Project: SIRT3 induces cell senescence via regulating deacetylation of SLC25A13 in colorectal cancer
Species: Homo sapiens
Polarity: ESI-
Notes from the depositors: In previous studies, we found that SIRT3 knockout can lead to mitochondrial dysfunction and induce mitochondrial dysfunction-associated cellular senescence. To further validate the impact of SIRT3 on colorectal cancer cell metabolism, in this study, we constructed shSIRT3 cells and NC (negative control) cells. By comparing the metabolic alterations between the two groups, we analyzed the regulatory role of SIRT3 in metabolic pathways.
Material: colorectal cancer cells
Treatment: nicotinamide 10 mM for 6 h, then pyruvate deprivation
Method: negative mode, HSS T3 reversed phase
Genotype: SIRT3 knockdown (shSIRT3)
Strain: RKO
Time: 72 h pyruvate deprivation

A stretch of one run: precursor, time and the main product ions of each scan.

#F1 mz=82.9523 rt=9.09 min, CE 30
mz | intensity
82.952 | 999
66.957 | 58

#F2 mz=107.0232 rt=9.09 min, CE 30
mz | intensity
65.013 | 999
65.997 | 391
107.024 | 216
64.005 | 134
90.008 | 45
103.918 | 43

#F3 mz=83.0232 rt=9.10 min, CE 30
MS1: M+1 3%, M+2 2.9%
mz | intensity
83.023 | 999
66.957 | 20
68.915 | 10

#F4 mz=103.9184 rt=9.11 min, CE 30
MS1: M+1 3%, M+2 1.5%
mz | intensity
103.918 | 999
75.007 | 103
72.991 | 85
87.923 | 38
59.012 | 31
64.017 | 7
74.023 | 7
66.025 | 7

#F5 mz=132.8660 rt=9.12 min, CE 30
mz | intensity
132.866 | 999
107.034 | 259
92.024 | 77
65.013 | 50
107.024 | 43
106.039 | 32
91.028 | 28
115.002 | 18
65.997 | 17
71.012 | 16

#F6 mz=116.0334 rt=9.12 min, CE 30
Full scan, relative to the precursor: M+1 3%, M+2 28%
mz | intensity
73.028 | 999
99.924 | 248
116.033 | 110
99.007 | 99
74.023 | 93
89.013 | 79
90.008 | 56
59.012 | 52
98.023 | 46
72.044 | 43

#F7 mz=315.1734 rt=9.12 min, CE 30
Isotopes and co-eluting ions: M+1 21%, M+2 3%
mz | intensity
315.174 | 999
229.133 | 597
158.060 | 231
137.070 | 94
91.053 | 85
180.843 | 65
198.122 | 52
86.023 | 49
196.839 | 46
72.996 | 45

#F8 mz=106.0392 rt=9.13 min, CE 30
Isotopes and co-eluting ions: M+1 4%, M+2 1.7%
mz | intensity
106.039 | 999
65.013 | 228
64.018 | 107
65.997 | 64
64.005 | 34
87.923 | 18
79.028 | 7
103.918 | 6
89.924 | 5

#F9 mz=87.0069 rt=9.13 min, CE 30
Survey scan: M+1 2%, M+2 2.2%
mz | intensity
87.007 | 999
59.012 | 83
82.914 | 23
52.011 | 16

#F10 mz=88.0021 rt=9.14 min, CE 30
mz | intensity
71.012 | 999
59.012 | 677
88.002 | 487
71.032 | 123
79.981 | 99

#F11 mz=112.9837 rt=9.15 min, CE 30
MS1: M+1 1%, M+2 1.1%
mz | intensity
68.994 | 999
69.033 | 110
85.028 | 78
72.007 | 71
71.023 | 70
96.007 | 65
112.984 | 54
86.023 | 52
58.028 | 23

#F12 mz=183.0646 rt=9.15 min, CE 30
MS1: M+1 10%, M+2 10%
mz | intensity
183.064 | 999
139.075 | 841
94.915 | 207
138.905 | 159
98.023 | 103
140.069 | 87
61.986 | 46
140.078 | 31
157.050 | 30
135.917 | 29
